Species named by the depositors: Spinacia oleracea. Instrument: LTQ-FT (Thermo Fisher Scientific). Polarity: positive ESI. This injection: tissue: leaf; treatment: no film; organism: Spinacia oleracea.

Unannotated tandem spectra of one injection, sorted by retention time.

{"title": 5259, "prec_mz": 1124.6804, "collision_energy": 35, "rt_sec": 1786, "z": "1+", "peakList": [[864.476, 4], [994.573, 4], [995.545, 8], [1038.549, 7], [1065.647, 45], [1066.562, 100], [1067.613, 6], [1096.547, 3], [1105.572, 8], [1106.584, 26]]}

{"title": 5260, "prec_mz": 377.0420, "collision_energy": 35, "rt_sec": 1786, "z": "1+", "peakList": [[308.026, 43], [309.007, 100]]}

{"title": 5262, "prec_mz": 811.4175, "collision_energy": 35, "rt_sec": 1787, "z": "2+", "peakList": [[666.060, 23], [666.988, 7], [680.066, 65], [680.944, 12], [722.300, 7], [723.020, 12], [727.621, 6], [736.581, 100], [737.437, 15], [788.143, 18], [793.104, 8], [994.447, 5], [1065.399, 8], [1066.387, 5], [1164.464, 17], [1165.515, 15], [1221.470, 8], [1222.505, 8]]}

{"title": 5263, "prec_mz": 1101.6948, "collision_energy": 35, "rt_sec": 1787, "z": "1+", "peakList": [[339.223, 6], [485.303, 14], [486.163, 8], [504.248, 5], [536.290, 4], [607.277, 11], [632.352, 3], [647.325, 25], [665.251, 100], [834.071, 4], [891.270, 6], [892.326, 6], [970.481, 3], [988.410, 3], [1043.406, 15], [1083.506, 24]]}

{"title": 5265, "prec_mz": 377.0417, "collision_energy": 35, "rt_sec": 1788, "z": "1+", "peakList": [[307.916, 52], [309.013, 100]]}

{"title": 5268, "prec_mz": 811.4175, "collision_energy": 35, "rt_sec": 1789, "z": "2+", "peakList": [[665.779, 7], [666.486, 18], [680.070, 67], [680.887, 15], [722.330, 10], [722.984, 17], [727.954, 7], [736.592, 100], [737.443, 17], [788.096, 15], [788.876, 5], [793.606, 7], [1065.403, 9], [1066.467, 7], [1164.564, 19], [1165.534, 15], [1221.497, 9], [1222.551, 11]]}

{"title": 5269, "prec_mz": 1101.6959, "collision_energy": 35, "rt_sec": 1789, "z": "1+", "peakList": [[339.334, 5], [391.180, 6], [485.304, 14], [486.295, 10], [504.132, 6], [607.240, 13], [632.274, 4], [647.359, 29], [665.238, 100], [891.274, 8], [892.276, 6], [1043.432, 20], [1083.578, 24]]}

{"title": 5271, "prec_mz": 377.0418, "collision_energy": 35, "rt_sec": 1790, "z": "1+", "peakList": [[307.974, 33], [308.941, 100]]}

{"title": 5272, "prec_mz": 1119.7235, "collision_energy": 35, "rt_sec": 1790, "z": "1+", "peakList": [[413.036, 18], [788.420, 46], [922.286, 24], [958.997, 16], [992.495, 73], [1022.183, 15], [1037.094, 100], [1091.789, 57]]}

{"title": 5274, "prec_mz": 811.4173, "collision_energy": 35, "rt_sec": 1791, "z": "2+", "peakList": [[666.069, 20], [679.804, 37], [680.488, 42], [722.625, 20], [727.628, 4], [736.527, 100], [737.483, 22], [788.065, 16], [793.108, 6], [793.944, 6], [994.382, 6], [1065.359, 9], [1066.474, 7], [1164.490, 18], [1165.487, 15], [1166.589, 5], [1221.463, 11], [1222.481, 7]]}

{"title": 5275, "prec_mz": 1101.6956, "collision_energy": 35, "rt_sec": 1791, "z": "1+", "peakList": [[339.182, 6], [391.222, 4], [485.286, 17], [486.211, 7], [504.216, 6], [514.279, 3], [607.351, 11], [632.379, 6], [637.229, 3], [647.260, 27], [665.334, 100], [745.203, 3], [891.304, 3], [892.368, 6], [970.375, 3], [988.320, 4], [1043.276, 21], [1083.628, 23]]}

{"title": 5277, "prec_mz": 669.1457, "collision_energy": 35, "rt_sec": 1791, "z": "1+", "peakList": [[269.148, 5], [314.188, 4], [323.095, 10], [331.037, 4], [332.140, 3], [347.102, 100]]}

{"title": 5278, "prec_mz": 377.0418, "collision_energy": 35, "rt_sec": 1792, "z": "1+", "peakList": [[307.979, 54], [308.956, 100]]}

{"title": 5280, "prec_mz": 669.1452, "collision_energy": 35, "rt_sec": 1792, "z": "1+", "peakList": [[269.041, 5], [314.095, 3], [323.050, 11], [331.126, 5], [332.172, 4], [347.146, 100]]}

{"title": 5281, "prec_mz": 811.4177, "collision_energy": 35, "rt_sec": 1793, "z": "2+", "peakList": [[666.108, 23], [666.949, 7], [680.095, 72], [681.001, 14], [722.331, 7], [723.004, 20], [727.696, 7], [736.626, 100], [737.391, 30], [788.453, 13], [793.884, 8], [1065.435, 10], [1066.332, 9], [1164.495, 19], [1165.474, 18], [1166.562, 6], [1221.531, 10], [1222.519, 10]]}

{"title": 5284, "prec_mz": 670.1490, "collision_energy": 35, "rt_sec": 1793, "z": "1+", "peakList": [[230.086, 3], [269.098, 6], [314.094, 4], [323.044, 11], [324.087, 5], [331.056, 4], [332.096, 4], [347.130, 100], [348.117, 52]]}

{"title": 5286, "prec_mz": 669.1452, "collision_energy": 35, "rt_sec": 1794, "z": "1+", "peakList": [[230.053, 3], [269.031, 6], [314.121, 3], [323.096, 10], [331.138, 4], [332.192, 4], [347.117, 100]]}

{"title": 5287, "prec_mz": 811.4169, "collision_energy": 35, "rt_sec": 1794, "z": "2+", "peakList": [[666.070, 23], [666.919, 5], [680.086, 69], [680.978, 12], [722.328, 8], [723.015, 13], [736.598, 100], [737.450, 20], [788.133, 18], [793.030, 5], [994.381, 5], [1065.367, 7], [1066.440, 7], [1164.476, 21], [1165.461, 16], [1166.540, 7], [1221.433, 8], [1222.542, 9]]}

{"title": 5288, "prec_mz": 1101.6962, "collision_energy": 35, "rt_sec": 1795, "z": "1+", "peakList": [[339.230, 6], [391.319, 4], [485.333, 19], [486.331, 8], [504.262, 6], [514.314, 3], [607.222, 12], [632.294, 4], [647.205, 27], [665.238, 100], [745.321, 4], [891.400, 4], [892.349, 3], [970.346, 4], [988.336, 4], [1043.287, 11], [1083.535, 28]]}

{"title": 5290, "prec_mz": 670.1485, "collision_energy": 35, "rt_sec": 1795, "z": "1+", "peakList": [[269.042, 6], [314.056, 3], [323.037, 11], [324.127, 5], [331.018, 5], [332.163, 6], [347.076, 100], [348.078, 49]]}

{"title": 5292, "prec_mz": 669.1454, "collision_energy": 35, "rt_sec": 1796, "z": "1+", "peakList": [[230.099, 3], [269.025, 5], [314.103, 3], [323.094, 10], [331.047, 4], [332.117, 3], [347.100, 100]]}

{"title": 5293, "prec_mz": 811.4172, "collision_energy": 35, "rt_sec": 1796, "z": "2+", "peakList": [[666.060, 22], [680.045, 67], [680.966, 10], [722.389, 11], [723.067, 10], [727.734, 6], [736.567, 100], [737.451, 16], [788.157, 18], [792.899, 6], [793.717, 6], [994.412, 5], [1065.404, 8], [1066.408, 6], [1164.461, 21], [1165.482, 14], [1221.547, 10], [1222.517, 8]]}

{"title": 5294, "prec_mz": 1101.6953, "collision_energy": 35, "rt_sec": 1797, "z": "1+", "peakList": [[339.206, 5], [391.221, 4], [485.319, 15], [486.222, 8], [504.375, 4], [514.337, 5], [536.215, 4], [607.318, 10], [632.311, 3], [647.350, 23], [665.186, 100], [891.360, 5], [892.396, 3], [1043.283, 15], [1083.568, 20]]}

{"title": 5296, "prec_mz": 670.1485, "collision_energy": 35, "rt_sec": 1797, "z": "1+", "peakList": [[269.106, 6], [314.124, 3], [323.006, 11], [324.078, 5], [331.041, 5], [332.118, 6], [347.130, 100], [348.072, 49]]}

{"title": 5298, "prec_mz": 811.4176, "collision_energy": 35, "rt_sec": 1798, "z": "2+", "peakList": [[666.202, 28], [680.142, 75], [680.976, 15], [722.630, 19], [728.022, 10], [736.248, 34], [736.967, 100], [737.872, 7], [788.210, 22], [789.021, 11], [793.399, 8], [1065.367, 7], [1066.437, 11], [1164.487, 19], [1165.490, 25], [1166.536, 7], [1221.548, 10], [1222.487, 13]]}

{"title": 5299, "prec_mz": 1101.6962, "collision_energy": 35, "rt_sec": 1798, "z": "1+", "peakList": [[339.274, 5], [391.195, 4], [485.277, 14], [486.248, 11], [504.193, 4], [514.249, 5], [607.301, 8], [647.298, 24], [665.214, 100], [891.345, 5], [892.378, 4], [970.483, 4], [988.468, 6], [1043.330, 20], [1083.481, 16]]}

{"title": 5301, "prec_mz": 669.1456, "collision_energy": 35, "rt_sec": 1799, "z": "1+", "peakList": [[269.093, 4], [314.176, 4], [323.085, 12], [331.048, 5], [332.017, 3], [347.124, 100]]}

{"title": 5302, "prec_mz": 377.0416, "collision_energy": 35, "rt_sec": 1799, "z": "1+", "peakList": [[307.963, 72], [308.982, 100]]}

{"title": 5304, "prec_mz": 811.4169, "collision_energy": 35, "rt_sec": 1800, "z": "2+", "peakList": [[665.791, 16], [666.504, 17], [680.073, 99], [680.981, 18], [722.902, 32], [728.085, 10], [736.247, 65], [736.986, 100], [788.044, 23], [788.921, 7], [793.168, 10], [794.055, 11], [1065.397, 12], [1066.409, 9], [1164.472, 28], [1165.540, 25], [1221.481, 16], [1222.501, 12]]}

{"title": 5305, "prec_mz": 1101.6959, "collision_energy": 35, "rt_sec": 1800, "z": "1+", "peakList": [[339.150, 6], [391.283, 3], [485.287, 18], [486.197, 10], [504.371, 6], [514.220, 4], [536.220, 4], [607.312, 12], [632.254, 3], [647.304, 29], [665.196, 100], [745.276, 4], [891.500, 6], [892.251, 4], [970.436, 3], [988.356, 4], [1043.336, 17], [1083.534, 24]]}

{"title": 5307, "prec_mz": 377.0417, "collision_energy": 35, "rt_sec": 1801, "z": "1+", "peakList": [[308.014, 46], [309.021, 100]]}

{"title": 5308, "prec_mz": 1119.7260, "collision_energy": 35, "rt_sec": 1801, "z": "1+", "peakList": [[1020.885, 100], [1056.580, 27]]}

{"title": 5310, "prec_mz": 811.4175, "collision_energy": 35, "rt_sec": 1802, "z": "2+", "peakList": [[666.077, 26], [666.889, 10], [680.062, 88], [680.961, 26], [722.644, 24], [728.141, 9], [736.244, 49], [736.947, 100], [788.159, 22], [793.016, 10], [794.038, 9], [1065.431, 12], [1066.464, 8], [1164.507, 22], [1165.470, 19], [1166.416, 8], [1221.498, 13], [1222.507, 10]]}

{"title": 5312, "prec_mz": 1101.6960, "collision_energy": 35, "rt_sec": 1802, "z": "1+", "peakList": [[339.184, 5], [391.243, 4], [485.293, 13], [486.239, 9], [504.231, 4], [598.242, 3], [607.253, 9], [647.345, 26], [665.298, 100], [891.315, 4], [892.373, 7], [970.442, 5], [988.495, 5], [1043.352, 17], [1083.630, 21]]}

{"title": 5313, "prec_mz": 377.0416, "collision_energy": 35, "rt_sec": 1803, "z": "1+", "peakList": [[307.990, 98], [308.965, 100]]}

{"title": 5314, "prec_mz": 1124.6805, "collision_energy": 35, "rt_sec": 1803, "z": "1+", "peakList": [[864.477, 4], [994.573, 4], [995.514, 9], [1038.543, 6], [1065.756, 46], [1066.605, 100], [1067.527, 8], [1096.638, 3], [1105.751, 9], [1106.638, 27]]}

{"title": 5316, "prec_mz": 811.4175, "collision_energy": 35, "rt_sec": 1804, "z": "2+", "peakList": [[665.807, 11], [666.489, 15], [680.055, 61], [680.973, 16], [722.635, 19], [727.690, 7], [736.560, 100], [737.468, 19], [788.076, 19], [789.120, 4], [793.552, 10], [1065.451, 9], [1066.490, 6], [1164.474, 18], [1165.488, 14], [1166.493, 4], [1221.479, 11], [1222.495, 9]]}

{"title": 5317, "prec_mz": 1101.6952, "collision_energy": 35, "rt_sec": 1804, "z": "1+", "peakList": [[339.190, 7], [485.355, 20], [486.346, 9], [504.249, 4], [607.246, 8], [632.435, 4], [647.183, 30], [665.201, 100], [891.349, 5], [892.329, 6], [970.456, 3], [988.291, 3], [1043.382, 17], [1083.544, 22]]}

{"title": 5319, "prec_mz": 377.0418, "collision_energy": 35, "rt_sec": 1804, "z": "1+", "peakList": [[308.002, 95], [309.031, 100]]}

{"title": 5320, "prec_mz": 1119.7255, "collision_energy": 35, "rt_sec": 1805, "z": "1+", "peakList": [[332.465, 66], [598.265, 67], [600.123, 100], [922.482, 94]]}

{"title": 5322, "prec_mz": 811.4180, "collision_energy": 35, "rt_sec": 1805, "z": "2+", "peakList": [[666.054, 21], [666.930, 5], [680.029, 68], [680.934, 13], [722.603, 18], [727.800, 6], [736.552, 100], [737.399, 21], [787.825, 10], [788.583, 9], [793.094, 9], [994.314, 5], [1065.382, 11], [1066.418, 6], [1164.476, 20], [1165.458, 12], [1221.471, 12], [1222.501, 7]]}

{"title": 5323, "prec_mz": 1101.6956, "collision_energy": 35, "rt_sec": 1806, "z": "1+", "peakList": [[339.082, 8], [391.153, 3], [485.249, 17], [486.219, 8], [504.187, 6], [514.179, 3], [607.208, 10], [632.352, 4], [647.343, 27], [665.250, 100], [891.325, 5], [892.362, 6], [970.313, 4], [988.558, 4], [1043.505, 10], [1083.498, 28]]}

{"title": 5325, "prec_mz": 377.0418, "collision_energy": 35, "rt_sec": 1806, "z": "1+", "peakList": [[307.957, 80], [309.049, 100]]}

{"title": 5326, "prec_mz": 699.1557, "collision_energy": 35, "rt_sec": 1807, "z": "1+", "peakList": [[260.178, 9], [314.075, 4], [331.122, 6], [332.177, 4], [347.058, 100], [353.096, 12]]}

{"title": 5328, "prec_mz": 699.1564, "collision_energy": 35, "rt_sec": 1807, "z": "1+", "peakList": [[260.048, 8], [314.087, 5], [331.087, 6], [332.123, 4], [347.116, 100], [353.044, 13]]}

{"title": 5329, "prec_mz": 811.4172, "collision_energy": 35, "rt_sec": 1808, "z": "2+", "peakList": [[665.774, 13], [666.420, 11], [680.007, 72], [680.941, 14], [722.311, 9], [723.040, 13], [727.671, 5], [736.546, 100], [737.459, 16], [788.048, 15], [793.715, 6], [1065.447, 10], [1066.487, 6], [1164.534, 19], [1165.476, 14], [1166.498, 5], [1221.503, 12], [1222.486, 9]]}

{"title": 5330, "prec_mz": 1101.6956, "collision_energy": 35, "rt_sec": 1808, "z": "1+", "peakList": [[339.293, 6], [391.192, 4], [485.248, 13], [486.168, 8], [504.177, 7], [607.240, 9], [647.245, 25], [665.166, 100], [891.324, 3], [892.461, 7], [1043.316, 16], [1083.435, 25]]}

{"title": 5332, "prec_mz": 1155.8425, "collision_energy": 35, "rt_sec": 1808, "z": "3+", "peakList": [[1082.834, 31], [1084.484, 32], [1087.281, 40], [1093.329, 68], [1107.233, 27], [1111.104, 29], [1111.747, 25], [1113.667, 25], [1117.184, 88], [1117.800, 23], [1118.438, 30], [1123.074, 77], [1126.316, 100], [1132.325, 27], [1135.269, 42], [1395.184, 33], [1502.025, 50], [1639.758, 24]]}

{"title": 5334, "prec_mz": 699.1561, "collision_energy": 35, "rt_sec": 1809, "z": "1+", "peakList": [[260.133, 10], [313.976, 5], [331.144, 6], [332.189, 4], [347.079, 100], [353.054, 13]]}

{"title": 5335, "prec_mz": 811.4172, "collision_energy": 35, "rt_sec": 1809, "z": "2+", "peakList": [[666.008, 22], [680.015, 71], [680.817, 12], [722.687, 18], [727.635, 5], [736.547, 100], [737.369, 17], [788.037, 17], [793.091, 7], [794.042, 4], [994.353, 6], [1065.414, 10], [1066.410, 6], [1164.484, 20], [1165.500, 12], [1166.412, 5], [1221.515, 9], [1222.497, 9]]}

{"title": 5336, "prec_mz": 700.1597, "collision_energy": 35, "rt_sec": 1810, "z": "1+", "peakList": [[260.174, 8], [314.105, 4], [331.106, 6], [332.116, 5], [347.108, 100], [348.191, 13], [353.015, 14]]}

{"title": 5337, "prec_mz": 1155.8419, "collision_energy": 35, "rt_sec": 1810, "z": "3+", "peakList": [[1054.382, 18], [1055.931, 12], [1060.152, 13], [1084.043, 26], [1086.234, 14], [1087.629, 32], [1093.474, 45], [1107.625, 21], [1111.564, 21], [1113.862, 12], [1117.160, 52], [1120.351, 19], [1122.998, 100], [1126.508, 80], [1135.318, 49], [1395.240, 20], [1501.706, 30], [1502.450, 17]]}

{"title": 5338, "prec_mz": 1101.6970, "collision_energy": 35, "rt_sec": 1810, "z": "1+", "peakList": [[339.216, 5], [391.107, 4], [485.227, 19], [486.270, 7], [504.081, 4], [514.187, 3], [536.204, 3], [607.317, 13], [632.366, 4], [647.320, 24], [665.224, 100], [834.269, 4], [891.437, 7], [892.295, 6], [970.541, 4], [1043.295, 13], [1073.621, 3], [1083.532, 24]]}

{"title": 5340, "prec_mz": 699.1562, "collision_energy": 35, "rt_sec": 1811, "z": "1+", "peakList": [[260.096, 9], [314.118, 4], [331.055, 6], [332.172, 4], [347.075, 100], [352.967, 13]]}

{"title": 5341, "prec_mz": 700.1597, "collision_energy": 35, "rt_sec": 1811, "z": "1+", "peakList": [[260.080, 9], [314.028, 4], [331.159, 6], [332.191, 5], [347.098, 100], [348.119, 13], [353.026, 14]]}

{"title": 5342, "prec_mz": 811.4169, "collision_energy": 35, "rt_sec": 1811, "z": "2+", "peakList": [[665.746, 15], [666.413, 21], [679.713, 57], [680.437, 68], [722.617, 26], [727.854, 14], [736.228, 69], [736.992, 100], [788.071, 19], [793.567, 9], [994.388, 5], [1065.426, 11], [1066.467, 8], [1164.468, 28], [1165.473, 19], [1166.509, 6], [1221.461, 14], [1222.463, 11]]}

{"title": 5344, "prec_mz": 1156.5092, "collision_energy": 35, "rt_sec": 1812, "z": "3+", "peakList": [[1061.493, 19], [1068.035, 18], [1074.096, 18], [1092.719, 24], [1093.850, 27], [1101.044, 18], [1101.760, 24], [1107.003, 30], [1108.123, 26], [1113.592, 40], [1116.944, 71], [1120.542, 27], [1123.090, 100], [1126.331, 83], [1132.271, 25], [1395.289, 28], [1501.910, 53], [1502.535, 20]]}

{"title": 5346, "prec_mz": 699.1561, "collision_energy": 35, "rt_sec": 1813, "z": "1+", "peakList": [[260.049, 9], [314.088, 5], [331.056, 6], [332.117, 4], [347.083, 100], [352.999, 13]]}

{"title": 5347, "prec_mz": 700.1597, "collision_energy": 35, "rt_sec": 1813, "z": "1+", "peakList": [[260.080, 10], [261.162, 3], [314.099, 5], [331.042, 5], [332.053, 6], [347.124, 100], [348.108, 34], [353.006, 13], [354.087, 4]]}

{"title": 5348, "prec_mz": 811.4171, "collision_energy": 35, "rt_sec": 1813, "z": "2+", "peakList": [[308.197, 4], [666.075, 21], [680.074, 69], [680.982, 12], [722.680, 18], [727.589, 6], [736.527, 100], [737.532, 15], [788.090, 16], [793.515, 7], [994.401, 5], [1065.409, 10], [1066.453, 6], [1164.472, 20], [1165.464, 14], [1166.449, 5], [1221.499, 10], [1222.500, 8]]}

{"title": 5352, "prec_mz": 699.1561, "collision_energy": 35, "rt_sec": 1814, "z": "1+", "peakList": [[260.098, 9], [314.082, 5], [331.039, 7], [332.004, 4], [347.092, 100], [353.075, 14]]}

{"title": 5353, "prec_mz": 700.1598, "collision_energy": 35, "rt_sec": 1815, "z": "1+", "peakList": [[260.077, 9], [314.092, 4], [331.112, 7], [332.174, 5], [347.047, 100], [348.062, 11], [353.004, 13]]}

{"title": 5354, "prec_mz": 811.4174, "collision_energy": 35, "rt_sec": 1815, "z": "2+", "peakList": [[665.812, 12], [666.525, 16], [680.028, 64], [680.963, 13], [722.386, 12], [723.064, 11], [727.635, 6], [736.542, 100], [737.409, 16], [788.074, 15], [793.110, 8], [1065.430, 9], [1066.458, 6], [1164.458, 19], [1165.438, 15], [1166.493, 6], [1221.443, 11], [1222.479, 9]]}

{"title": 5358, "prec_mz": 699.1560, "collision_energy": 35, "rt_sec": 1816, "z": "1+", "peakList": [[260.116, 9], [314.112, 5], [331.061, 6], [332.085, 4], [347.085, 100], [353.004, 13]]}

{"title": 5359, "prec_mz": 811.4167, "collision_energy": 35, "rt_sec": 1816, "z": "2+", "peakList": [[666.103, 32], [679.735, 43], [680.478, 73], [722.317, 8], [723.070, 16], [727.681, 7], [736.241, 62], [736.967, 100], [788.108, 20], [788.880, 8], [792.965, 7], [1065.441, 11], [1066.416, 9], [1164.505, 27], [1165.443, 18], [1166.436, 7], [1221.454, 11], [1222.513, 13]]}

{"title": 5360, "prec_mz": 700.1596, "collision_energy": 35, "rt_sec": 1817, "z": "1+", "peakList": [[260.053, 9], [314.062, 4], [331.083, 6], [332.108, 5], [347.112, 100], [348.130, 26], [353.053, 13], [354.033, 4]]}

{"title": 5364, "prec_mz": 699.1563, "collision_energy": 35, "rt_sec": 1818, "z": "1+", "peakList": [[260.140, 9], [314.131, 4], [331.070, 7], [332.083, 4], [347.122, 100], [352.962, 13]]}

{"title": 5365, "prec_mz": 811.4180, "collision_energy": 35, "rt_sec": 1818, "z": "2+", "peakList": [[665.891, 15], [666.557, 16], [680.055, 73], [680.942, 11], [722.398, 11], [723.106, 13], [727.607, 7], [736.581, 100], [737.475, 18], [788.101, 17], [793.046, 8], [1065.393, 8], [1066.357, 8], [1164.496, 19], [1165.494, 16], [1166.487, 7], [1221.555, 11], [1222.553, 9]]}

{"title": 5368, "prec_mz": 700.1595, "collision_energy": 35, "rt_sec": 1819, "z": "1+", "peakList": [[260.067, 9], [261.051, 5], [314.012, 5], [315.121, 3], [331.136, 6], [332.060, 8], [347.098, 100], [348.110, 53], [353.055, 14], [354.143, 6]]}

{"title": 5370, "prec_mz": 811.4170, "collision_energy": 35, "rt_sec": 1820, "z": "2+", "peakList": [[308.155, 7], [665.840, 18], [666.527, 27], [679.708, 55], [680.476, 79], [722.575, 27], [727.657, 11], [736.281, 99], [736.962, 100], [788.061, 32], [793.035, 11], [994.412, 11], [1065.368, 17], [1066.419, 10], [1164.460, 33], [1165.423, 28], [1221.472, 19], [1222.481, 12]]}

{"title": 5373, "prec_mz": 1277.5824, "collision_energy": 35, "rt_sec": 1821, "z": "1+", "peakList": [[662.380, 100]]}

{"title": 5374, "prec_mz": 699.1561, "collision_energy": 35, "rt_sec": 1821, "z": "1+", "peakList": [[260.075, 10], [314.038, 4], [331.077, 6], [332.167, 4], [347.099, 100], [353.074, 14]]}

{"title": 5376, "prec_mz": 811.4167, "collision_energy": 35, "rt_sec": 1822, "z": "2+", "peakList": [[666.054, 28], [666.934, 6], [679.703, 33], [680.457, 62], [722.659, 18], [727.685, 8], [728.502, 7], [736.635, 100], [737.494, 21], [788.157, 17], [788.970, 6], [793.143, 6], [1065.396, 10], [1066.409, 6], [1164.493, 15], [1165.507, 19], [1221.513, 9], [1222.526, 9]]}

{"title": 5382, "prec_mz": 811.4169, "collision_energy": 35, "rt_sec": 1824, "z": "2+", "peakList": [[666.055, 30], [666.934, 6], [679.734, 40], [680.428, 62], [722.655, 29], [728.032, 8], [736.235, 58], [736.949, 100], [788.104, 18], [793.168, 13], [994.428, 6], [1065.427, 14], [1066.461, 9], [1164.401, 24], [1165.471, 23], [1166.465, 7], [1221.443, 13], [1222.501, 13]]}
